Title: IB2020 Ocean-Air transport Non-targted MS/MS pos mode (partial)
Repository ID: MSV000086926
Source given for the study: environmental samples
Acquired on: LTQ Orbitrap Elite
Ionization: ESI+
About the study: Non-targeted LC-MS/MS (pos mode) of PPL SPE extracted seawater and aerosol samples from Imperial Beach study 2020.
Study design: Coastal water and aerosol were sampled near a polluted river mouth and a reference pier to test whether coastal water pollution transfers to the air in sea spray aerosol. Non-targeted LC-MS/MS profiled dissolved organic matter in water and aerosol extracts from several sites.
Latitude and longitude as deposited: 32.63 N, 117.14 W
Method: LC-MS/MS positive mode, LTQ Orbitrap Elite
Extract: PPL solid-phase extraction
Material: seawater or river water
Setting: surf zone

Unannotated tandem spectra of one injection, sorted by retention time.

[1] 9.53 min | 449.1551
383.0964 / 6
403.1212 / 21
408.1257 / 13
421.1327 / 72
426.1378 / 100
444.1486 / 77
449.1595 / 17

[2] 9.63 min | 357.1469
97.1010 / 1
107.0845 / 1
109.1008 / 1
121.1007 / 1
135.0800 / 1
171.1171 / 1
173.1322 / 1
175.0747 / 1
187.1109 / 1
189.1263 / 1
217.1211 / 1
219.1369 / 1
241.1204 / 1
269.1910 / 1
297.1824 / 1
311.1997 / 1
321.1824 / 1
339.1934 / 1
339.2309 / 2
357.1480 / 100

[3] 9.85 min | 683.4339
683.4310 / 100

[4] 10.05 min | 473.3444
473.2855 / 12
473.3423 / 100

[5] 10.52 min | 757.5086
184.0724 / 13
202.9615 / 32
235.1300 / 17
353.2837 / 53
354.2853 / 9
407.2943 / 9
435.2885 / 100
436.2923 / 20
515.2454 / 40
516.2491 / 7
533.2540 / 22
627.3735 / 5
645.3807 / 24
646.3889 / 7
757.5053 / 89

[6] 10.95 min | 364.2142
66.9577 / 30
140.0044 / 35
159.0980 / 35
163.0926 / 34
197.9722 / 38
230.8260 / 34
265.0944 / 100
279.2464 / 37
339.4066 / 34

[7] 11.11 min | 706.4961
439.2015 / 10
495.2635 / 100
551.3259 / 94
607.3874 / 28

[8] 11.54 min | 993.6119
101.9147 / 5
143.9582 / 4
290.9627 / 5
338.3284 / 6
364.8469 / 5
370.2413 / 5
379.8278 / 5
381.3610 / 5
385.1797 / 8
410.2242 / 5
481.2719 / 15
486.0766 / 5
535.3180 / 12
681.3696 / 11
939.4412 / 5
993.6086 / 100

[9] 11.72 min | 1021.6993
50.0585 / 4
61.8901 / 4
65.9240 / 4
148.8504 / 4
174.2158 / 4
214.0905 / 4
272.3009 / 4
283.2625 / 14
284.2671 / 8
299.0648 / 5
307.2620 / 9
378.2791 / 4
379.9441 / 4
418.2701 / 4
450.7324 / 4
537.3615 / 4
665.5757 / 4
709.9934 / 4
847.2120 / 4
902.8215 / 5
1021.6982 / 100

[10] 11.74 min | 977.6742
62.9049 / 1
68.9703 / 1
84.8770 / 1
116.1171 / 1
195.0616 / 1
196.8400 / 1
433.1944 / 1
582.3723 / 1
956.5912 / 1
977.6684 / 100

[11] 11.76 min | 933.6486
933.6436 / 100
933.8019 / 4
933.8767 / 4

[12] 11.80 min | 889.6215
889.6178 / 100
889.7625 / 5
889.8350 / 4

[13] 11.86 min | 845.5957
845.5925 / 100
845.7943 / 3

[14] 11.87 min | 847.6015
57.8887 / 2
57.9758 / 2
61.9203 / 2
99.9225 / 2
138.0645 / 2
287.3140 / 2
320.8372 / 3
351.1648 / 3
357.4056 / 3
358.9321 / 3
385.1792 / 3
396.7611 / 3
485.2487 / 9
535.3191 / 3
847.5967 / 100

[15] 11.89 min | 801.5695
801.5662 / 100

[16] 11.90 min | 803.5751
64.8990 / 1
111.9850 / 1
125.8779 / 1
203.8638 / 1
400.7586 / 1
516.8632 / 1
621.3817 / 1
640.6245 / 1
783.0425 / 1
803.5710 / 100

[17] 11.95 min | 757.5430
757.5403 / 100

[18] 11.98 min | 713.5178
713.5144 / 100

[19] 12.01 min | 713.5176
513.3352 / 1
713.5140 / 100

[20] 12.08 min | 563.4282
311.1457 / 13
312.1492 / 2
563.4266 / 100

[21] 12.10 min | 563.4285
311.1453 / 12
312.1493 / 1
563.4262 / 100

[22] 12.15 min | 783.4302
270.9846 / 9
273.1790 / 10
329.0265 / 5
555.2180 / 100
556.2211 / 19
783.4255 / 48

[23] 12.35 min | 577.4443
325.1608 / 14
326.1643 / 2
405.2235 / 1
577.4412 / 100

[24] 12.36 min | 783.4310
270.9844 / 8
273.1787 / 8
329.0263 / 5
555.2181 / 100
556.2220 / 10
783.4257 / 50

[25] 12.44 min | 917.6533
51.0710 / 1
61.0856 / 1
65.0402 / 1
121.0733 / 2
235.1782 / 1
319.2245 / 2
391.6857 / 1
404.2861 / 1
502.1254 / 1
621.2086 / 1
917.6483 / 100

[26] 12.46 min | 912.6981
199.1685 / 17
227.1996 / 93
255.2309 / 100
283.2620 / 18

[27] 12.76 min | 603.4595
58.0541 / 1
65.9812 / 1
82.9210 / 1
93.0941 / 1
119.9326 / 1
121.8636 / 1
132.0289 / 1
170.0666 / 1
194.0522 / 1
232.7751 / 1
260.9377 / 1
270.9850 / 3
284.9537 / 1
321.1799 / 1
321.2398 / 2
323.1452 / 14
329.0269 / 3
332.0315 / 1
368.9842 / 1
380.3945 / 1
435.3697 / 1
584.6879 / 1
603.4572 / 100

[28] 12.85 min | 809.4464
270.9846 / 18
273.1774 / 11
299.1933 / 9
329.0228 / 9
555.2179 / 100
581.2341 / 85
809.4392 / 92

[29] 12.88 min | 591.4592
311.1453 / 15
312.1487 / 2
591.4572 / 100

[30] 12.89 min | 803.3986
270.9853 / 19
273.1781 / 8
288.9954 / 6
293.1448 / 12
329.0258 / 14
527.1858 / 14
555.2184 / 96
575.1871 / 93
603.2081 / 6
803.3953 / 100
